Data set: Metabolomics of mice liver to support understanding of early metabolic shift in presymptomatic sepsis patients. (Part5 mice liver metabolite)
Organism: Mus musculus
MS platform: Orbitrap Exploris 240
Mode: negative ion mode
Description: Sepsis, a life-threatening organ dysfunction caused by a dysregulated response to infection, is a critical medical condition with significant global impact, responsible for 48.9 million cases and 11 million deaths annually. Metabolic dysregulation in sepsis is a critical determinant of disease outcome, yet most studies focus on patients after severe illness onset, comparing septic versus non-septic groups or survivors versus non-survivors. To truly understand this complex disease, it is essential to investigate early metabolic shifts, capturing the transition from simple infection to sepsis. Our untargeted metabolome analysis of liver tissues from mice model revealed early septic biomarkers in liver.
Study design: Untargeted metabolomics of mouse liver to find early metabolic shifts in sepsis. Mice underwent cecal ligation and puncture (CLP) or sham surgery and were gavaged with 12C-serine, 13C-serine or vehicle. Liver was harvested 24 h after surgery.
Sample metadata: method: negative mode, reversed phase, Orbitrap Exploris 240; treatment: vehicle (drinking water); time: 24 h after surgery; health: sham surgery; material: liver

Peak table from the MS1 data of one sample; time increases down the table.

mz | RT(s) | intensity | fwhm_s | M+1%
219.951 | 843 | 1.4e5 | 17 | -
274.960 | 843 | 4.2e4 | 21 | -
147.939 | 843 | 3.9e4 | 31 | -
594.838 | 843 | 3.9e4 | 18 | -
319.890 | 843 | 3.9e4 | 15 | -
114.949 | 844 | 5.4e4 | 31 | -
230.905 | 844 | 4.2e4 | 14 | -
339.807 | 844 | 3.8e4 | 7 | -
308.864 | 844 | 3.5e4 | 7 | -
147.942 | 844 | 3.8e4 | 9 | -
667.704 | 845 | 3.8e4 | 14 | -
340.203 | 845 | 3.4e4 | 18 | -
522.776 | 845 | 3.4e4 | 16 | -
793.691 | 846 | 4.9e4 | 55 | -
219.951 | 847 | 1.5e5 | 28 | -
271.874 | 847 | 4.6e4 | 40 | -
244.884 | 847 | 4.3e4 | 5 | -
451.808 | 847 | 4.2e4 | 44 | -
223.902 | 847 | 1.5e5 | 21 | -
414.851 | 847 | 3.5e4 | 4 | -
437.814 | 847 | 3.3e4 | 10 | -
251.915 | 848 | 4.8e4 | 23 | -
452.923 | 848 | 4.2e4 | 38 | -
507.876 | 848 | 4.1e4 | 15 | -
178.904 | 848 | 3.3e4 | 30 | -
679.705 | 849 | 3.5e4 | 9 | -
228.897 | 849 | 3.5e4 | 28 | -
186.934 | 849 | 3.5e4 | 11 | -
237.959 | 849 | 3.4e4 | 6 | -
393.894 | 849 | 4.4e4 | 13 | -
130.984 | 849 | 3.6e4 | 15 | -
500.784 | 849 | 3.6e4 | 19 | -
223.901 | 850 | 1.2e5 | 4 | -
544.819 | 850 | 4.5e4 | 11 | -
390.873 | 850 | 4.5e4 | 66 | -
259.872 | 851 | 5.0e4 | 8 | -
235.827 | 851 | 4.9e4 | 22 | -
86.947 | 851 | 4.8e4 | 14 | -
200.859 | 851 | 1.3e5 | 15 | -
212.911 | 851 | 1.1e5 | 4 | -
183.856 | 851 | 1.0e5 | 4 | -
201.866 | 851 | 5.0e4 | 8 | -
199.851 | 851 | 5.0e4 | 24 | -
312.836 | 851 | 4.7e4 | 5 | -
285.853 | 851 | 4.1e4 | 20 | -
189.940 | 851 | 3.7e4 | 9 | -
102.934 | 853 | 8.8e4 | 41 | -
231.871 | 853 | 4.4e4 | 57 | -
611.717 | 853 | 4.0e4 | 10 | -
450.843 | 853 | 3.8e4 | 12 | -
517.779 | 853 | 3.7e4 | 11 | -
186.888 | 853 | 3.6e4 | 9 | -
289.895 | 853 | 4.5e4 | 41 | -
624.754 | 853 | 3.7e4 | 21 | -
195.855 | 853 | 3.6e4 | 6 | -
217.872 | 853 | 3.4e4 | 13 | -
274.960 | 854 | 3.8e4 | 7 | -
146.884 | 855 | 4.2e4 | 16 | -
350.858 | 855 | 4.0e4 | 14 | -
261.881 | 855 | 3.4e4 | 5 | -
223.901 | 856 | 1.3e5 | 6 | -
327.906 | 856 | 3.5e4 | 5 | -
131.944 | 857 | 4.0e4 | 13 | -
172.831 | 857 | 3.6e4 | 22 | -
330.899 | 857 | 3.4e4 | 3 | -
327.831 | 857 | 4.0e4 | 22 | -
168.836 | 857 | 3.5e4 | 28 | -
519.778 | 858 | 4.8e4 | 14 | -
538.801 | 858 | 3.6e4 | 9 | -
238.858 | 858 | 3.3e4 | 7 | -
224.909 | 859 | 3.7e4 | 11 | -
191.932 | 859 | 4.2e4 | 7 | -
191.946 | 860 | 3.7e4 | 12 | -
290.890 | 860 | 3.7e4 | 12 | -
223.902 | 861 | 1.3e5 | 10 | -
308.864 | 861 | 4.2e4 | 11 | -
134.895 | 861 | 1.5e5 | 9 | -
383.190 | 861 | 1.3e5 | 10 | -
171.947 | 861 | 5.0e4 | 42 | -
358.841 | 861 | 5.0e4 | 37 | -
285.853 | 861 | 4.6e4 | 5 | -
142.929 | 861 | 4.3e4 | 20 | -
229.862 | 861 | 4.2e4 | 5 | -
312.837 | 861 | 4.1e4 | 6 | -
202.929 | 861 | 4.1e4 | 22 | -
393.894 | 861 | 3.8e4 | 7 | -
402.163 | 862 | 9.6e4 | 13 | -
463.890 | 862 | 4.7e4 | 36 | -
556.720 | 862 | 3.9e4 | 9 | -
451.808 | 862 | 3.8e4 | 12 | -
672.780 | 862 | 3.5e4 | 12 | -
575.125 | 863 | 5.2e4 | 14 | -
195.855 | 863 | 3.8e4 | 9 | -
297.925 | 863 | 3.7e4 | 59 | -
385.163 | 863 | 3.5e4 | 11 | -
456.132 | 863 | 9.3e4 | 16 | -
257.920 | 863 | 5.2e4 | 14 | -
754.740 | 863 | 4.7e4 | 14 | -
565.096 | 863 | 4.4e4 | 13 | -
199.887 | 863 | 4.3e4 | 14 | -
544.818 | 863 | 4.0e4 | 16 | -
166.994 | 863 | 3.8e4 | 82 | -
460.213 | 864 | 1.6e5 | 13 | 29
450.184 | 864 | 1.4e5 | 13 | 23
470.198 | 864 | 8.3e4 | 13 | -
262.858 | 864 | 3.8e4 | 30 | -
306.925 | 864 | 3.5e4 | 16 | -
542.180 | 864 | 3.5e4 | 13 | -
442.152 | 864 | 3.5e4 | 7 | -
425.170 | 865 | 1.5e5 | 13 | -
446.103 | 865 | 6.6e4 | 16 | -
263.866 | 865 | 4.8e4 | 49 | -
419.239 | 865 | 3.8e4 | 7 | -
500.155 | 865 | 3.6e4 | 11 | -
410.198 | 865 | 3.6e4 | 11 | -
372.901 | 865 | 3.4e4 | 9 | -
473.191 | 865 | 6.1e4 | 13 | -
712.459 | 865 | 5.8e4 | 10 | -
518.832 | 865 | 5.6e4 | 34 | -
503.156 | 865 | 5.5e4 | 10 | -
538.186 | 865 | 3.8e4 | 5 | -
594.838 | 865 | 3.5e4 | 9 | -
147.935 | 865 | 3.3e4 | 25 | -
454.135 | 866 | 1.5e5 | 14 | 25
633.167 | 866 | 6.7e4 | 12 | -
440.156 | 866 | 6.0e4 | 14 | -
210.867 | 866 | 4.3e4 | 7 | -
417.848 | 866 | 3.6e4 | 14 | -
186.934 | 866 | 3.4e4 | 22 | -
522.776 | 866 | 3.4e4 | 7 | -
487.170 | 867 | 7.8e4 | 14 | -
304.915 | 867 | 6.4e4 | 11 | -
619.767 | 867 | 4.3e4 | 18 | -
404.954 | 867 | 3.9e4 | 7 | -
172.831 | 867 | 3.6e4 | 8 | -
669.750 | 867 | 3.5e4 | 9 | -
414.196 | 867 | 3.4e4 | 5 | -
474.781 | 867 | 3.4e4 | 20 | -
324.835 | 867 | 4.0e4 | 18 | -
501.156 | 867 | 3.7e4 | 14 | -
178.904 | 867 | 3.4e4 | 8 | -
445.239 | 868 | 6.7e4 | 11 | -
357.922 | 868 | 4.3e4 | 44 | -
308.864 | 868 | 3.7e4 | 5 | -
293.179 | 868 | 3.6e4 | 6 | -
130.984 | 868 | 3.6e4 | 18 | -
617.767 | 868 | 3.5e4 | 5 | -
444.106 | 869 | 7.6e4 | 15 | -
216.870 | 869 | 4.1e4 | 101 | -
365.884 | 869 | 3.8e4 | 18 | -
218.952 | 870 | 3.4e4 | 18 | -
520.910 | 870 | 3.4e4 | 6 | -
155.897 | 870 | 3.3e4 | 16 | -
172.894 | 870 | 4.0e4 | 24 | -
535.807 | 870 | 3.4e4 | 9 | -
367.877 | 871 | 3.5e4 | 12 | -
178.961 | 872 | 3.8e4 | 9 | -
526.809 | 872 | 3.5e4 | 7 | -
498.851 | 872 | 3.3e4 | 13 | -
414.851 | 872 | 3.8e4 | 9 | -
157.863 | 872 | 3.6e4 | 11 | -
159.887 | 872 | 3.4e4 | 5 | -
302.874 | 873 | 3.8e4 | 27 | -
527.808 | 873 | 3.8e4 | 16 | -
259.872 | 873 | 3.4e4 | 7 | -
538.802 | 873 | 3.3e4 | 20 | -
219.951 | 874 | 1.6e5 | 10 | -
223.901 | 874 | 1.3e5 | 14 | -
489.826 | 874 | 4.3e4 | 17 | -
209.919 | 874 | 4.0e4 | 7 | -
187.098 | 874 | 3.7e4 | 14 | -
147.942 | 875 | 3.3e4 | 8 | -
669.750 | 877 | 3.7e4 | 11 | -
426.829 | 877 | 3.6e4 | 36 | -
131.944 | 878 | 4.0e4 | 17 | -
327.831 | 878 | 3.9e4 | 21 | -
251.915 | 878 | 4.3e4 | 25 | -
274.960 | 878 | 3.9e4 | 19 | -
319.890 | 878 | 3.4e4 | 5 | -
372.901 | 879 | 4.0e4 | 11 | -
289.895 | 879 | 3.9e4 | 18 | -
480.811 | 879 | 3.8e4 | 16 | -
210.867 | 880 | 4.8e4 | 19 | -
553.876 | 880 | 4.3e4 | 28 | -
342.854 | 880 | 3.9e4 | 25 | -
407.879 | 880 | 3.6e4 | 10 | -
463.890 | 882 | 4.6e4 | 9 | -
748.724 | 882 | 3.5e4 | 14 | -
238.859 | 882 | 3.3e4 | 4 | -
624.707 | 883 | 4.9e4 | 35 | -
672.780 | 884 | 4.5e4 | 9 | -
166.994 | 884 | 4.1e4 | 13 | -
474.781 | 884 | 3.6e4 | 3 | -
231.871 | 884 | 3.6e4 | 22 | -
403.849 | 885 | 3.3e4 | 8 | -
304.915 | 886 | 5.0e4 | 14 | -
159.887 | 886 | 3.5e4 | 11 | -
178.961 | 886 | 4.0e4 | 5 | -
189.940 | 886 | 3.4e4 | 7 | -
219.951 | 887 | 1.1e5 | 10 | -
